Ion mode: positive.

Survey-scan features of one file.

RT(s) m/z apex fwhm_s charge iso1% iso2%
346 266.935 2.3e3 5 - - -
346 270.622 2.8e3 3 2 34 -
346 452.277 3.4e3 3 1 29 -
346 497.199 2.6e3 7 1 28 -
347 245.914 2.2e3 14 - - -
347 416.337 7.7e3 3 1 24 -
347 247.894 3.2e3 3 - - -
348 516.306 2.8e3 3 1 29 -
348 272.933 9.0e3 2 - - -
348 266.638 6.0e3 3 2 28 -
348 104.107 5.8e3 4 - - -
349 215.927 2.2e3 3 - - -
349 245.917 2.1e3 8 - - -
349 242.285 6.8e3 4 1 19 -
349 524.275 2.6e3 7 - - -
349 240.270 2.3e3 3 - - -
350 61.008 6.4e3 187 - - -
350 479.186 2.1e3 8 - - -
350 361.272 6.7e3 7 - - -
350 229.142 3.7e3 2 - - -
350 540.239 2.7e3 7 - - -
351 277.239 5.1e3 4 1 17 -
351 288.920 2.3e3 4 - - -
351 435.285 2.1e3 28 - - -
351 258.281 9.2e3 4 1 18 -
352 321.261 1.4e4 3 1 17 -
352 432.418 2.3e3 3 1 38 -
352 73.532 3.6e3 192 - - -
352 215.924 2.5e3 6 - - -
352 240.968 2.1e3 5 - - -
352 527.131 1.3e4 3 1 22 11
352 325.197 3.1e3 3 - - -
353 229.142 3.5e3 3 - - -
353 438.183 2.8e3 13 - - -
353 419.168 8.6e3 15 1 23 -
353 526.291 8.3e3 3 - - -
353 256.299 5.9e3 3 1 19 -
353 229.139 2.9e3 3 - - -
353 421.200 2.4e3 15 1 38 -
353 236.999 2.7e3 3 - - -
353 385.275 2.3e3 3 1 26 -
354 437.180 1.1e4 15 - - -
354 302.305 7.4e3 3 1 20 -
354 524.272 6.2e3 3 1 24 -
354 234.040 2.8e3 55 - - -
354 266.638 2.2e3 3 - - -
354 200.200 2.1e3 6 - - -
354 361.273 1.4e4 3 1 25 -
354 540.239 6.2e3 3 1 24 -
354 497.197 5.6e3 3 1 25 -
354 270.622 5.5e3 3 - - -
354 479.186 4.0e3 3 1 23 -
354 330.297 2.9e3 3 - - -
354 284.295 2.3e3 3 - - -
355 270.625 5.1e3 3 2 34 -
355 165.988 3.5e3 25 - - -
355 279.647 4.1e3 3 - - -
355 605.550 2.6e3 134 - - -
355 544.337 1.2e4 3 1 27 -
355 288.923 2.3e3 4 - - -
356 291.646 3.7e3 3 2 37 -
356 291.196 5.1e3 3 - - -
356 236.999 2.9e3 4 - - -
356 399.773 2.6e3 4 - - -
357 217.104 3.9e3 9 - - -
357 442.353 4.8e3 5 1 28 -
357 215.927 2.2e3 3 - - -
358 482.322 8.8e3 3 1 27 -
358 503.186 7.7e3 3 - - -
358 548.275 6.1e3 3 1 31 -
358 521.197 4.4e3 2 1 30 -
358 282.625 5.3e3 3 2 31 -
358 564.241 4.9e3 2 1 28 -
358 508.286 2.4e3 2 - - -
358 301.598 2.2e3 3 - - -
358 385.275 2.1e3 3 1 38 -
359 439.195 2.0e3 4 - - -
359 125.083 2.7e3 2 - - -
359 568.338 9.8e3 3 1 32 -
360 279.092 9.0e3 29 1 18 -
360 289.599 6.7e3 4 2 38 -
360 516.240 4.3e3 3 1 25 -
360 301.075 3.8e3 61 - - -
360 303.648 3.0e3 3 2 30 -
360 337.274 2.9e3 4 1 25 -
360 361.271 1.2e4 3 1 24 10
360 258.623 5.3e3 2 - - -
360 500.272 5.1e3 3 1 31 -
360 473.198 4.9e3 3 - - -
360 481.225 4.8e3 3 - - -
360 312.599 4.8e3 3 2 40 -
360 460.279 3.4e3 2 - - -
360 608.224 2.8e3 3 - - -
360 609.144 2.8e3 3 1 34 -
360 343.192 2.5e3 3 - - -
360 330.279 2.5e3 3 - - -
360 521.764 2.5e3 2 - - -
360 321.095 2.4e3 3 - - -
360 558.212 2.4e3 3 - - -
360 263.134 2.7e3 3 - - -
360 258.130 2.2e3 6 - - -
361 188.920 1.3e4 1 - - -
361 316.055 9.5e3 2 - - -
361 319.196 5.8e3 2 - - -
361 77.039 2.7e3 1 - - -
361 343.197 2.2e3 2 - - -
361 566.320 1.1e4 3 1 26 -
361 604.291 8.4e3 3 1 36 -
361 321.623 4.8e3 3 - - -
361 628.295 4.5e3 3 - - -
361 271.660 3.5e3 2 2 47 -
361 520.575 3.2e3 1 - - -
361 333.623 2.8e3 3 - - -
361 621.279 2.3e3 2 - - -
361 313.634 2.2e3 3 - - -
361 322.129 2.0e3 2 - - -
362 371.358 2.4e3 25 - - -
362 327.077 4.9e3 4 1 21 -
362 435.212 2.4e3 2 - - -
362 431.317 2.1e3 2 - - -
362 496.341 2.4e3 6 - - -
362 288.923 2.2e3 5 - - -
363 237.002 2.7e3 3 - - -
363 627.301 2.7e3 3 - - -
363 202.015 2.1e3 5 - - -
363 245.917 2.3e3 15 - - -
364 247.891 2.9e3 9 - - -
364 530.287 6.0e3 4 1 31 -
364 289.153 4.1e3 3 - - -
364 257.979 4.0e3 16 - - -
365 506.286 3.6e3 4 1 32 -
366 272.936 8.9e3 19 - - -
366 165.990 3.8e3 9 - - -
366 165.046 2.9e3 8 - - -
366 288.920 2.1e3 3 - - -
366 257.975 3.8e3 2 - - -
366 266.247 2.4e3 4 - - -
367 437.187 4.2e3 6 - - -
367 185.115 5.5e3 77 - - -
367 235.169 5.0e3 3 - - -
368 330.335 1.2e4 3 1 21 -
368 247.894 3.0e3 3 - - -
368 318.874 2.2e3 13 - - -
368 505.207 3.3e3 3 - - -
368 508.341 3.2e3 3 1 27 -
368 279.650 3.0e3 3 - - -
368 283.630 2.7e3 3 2 36 -
368 523.213 2.2e3 3 - - -
368 282.903 4.5e3 21 - - -
368 475.409 4.0e3 4 1 29 -
368 505.199 3.7e3 3 - - -
368 550.292 3.1e3 3 1 33 -
368 386.329 2.9e3 3 - - -
368 448.341 2.2e3 3 - - -
369 165.045 2.8e3 10 - - -
369 283.633 2.8e3 3 2 36 -
369 550.286 2.6e3 3 1 40 -
369 365.135 3.6e3 3 1 28 -
369 354.286 3.0e3 20 - - -
369 215.927 2.3e3 5 - - -
369 454.291 5.0e3 3 - - -
369 570.356 4.2e3 3 1 28 -
369 256.954 3.8e3 63 - - -
370 370.354 1.4e4 74 - - -
370 332.331 3.4e3 3 1 28 -
370 279.233 4.7e3 4 - - -
370 298.347 2.4e3 3 - - -
370 580.292 1.2e4 3 1 29 8
370 309.624 5.8e3 3 2 33 -
370 462.298 4.7e3 3 1 26 -
370 496.567 3.2e3 2 - - -
370 276.654 2.8e3 3 2 35 -
370 240.099 2.8e3 2 - - -
370 301.634 2.4e3 3 - - -
371 597.282 3.2e3 3 1 42 -
372 156.987 2.1e3 34 - - -
372 259.631 8.6e3 4 2 27 -
372 475.212 4.8e3 5 1 26 -
372 125.087 3.6e3 18 - - -
373 223.990 2.2e3 36 - - -
374 229.139 3.5e3 16 - - -
374 840.563 5.0e3 3 1 47 -
374 185.117 4.8e3 5 - - -
374 261.110 3.9e3 8 - - -
375 215.927 2.1e3 5 - - -
375 504.307 9.6e3 3 1 29 -
375 272.933 7.9e3 4 - - -
375 801.495 3.4e3 3 1 48 -
375 247.891 2.6e3 6 - - -
375 377.205 2.6e3 3 - - -
375 356.351 2.4e3 4 - - -
375 266.935 2.2e3 13 - - -
375 288.923 2.1e3 8 - - -
376 546.354 1.4e4 3 1 28 6
376 332.332 9.1e3 3 1 24 -
376 168.024 2.7e3 15 - - -
376 773.443 2.5e3 3 1 51 -
376 757.469 1.5e4 3 - - -
376 292.656 3.2e3 3 2 34 -
376 735.483 2.0e3 4 - - -
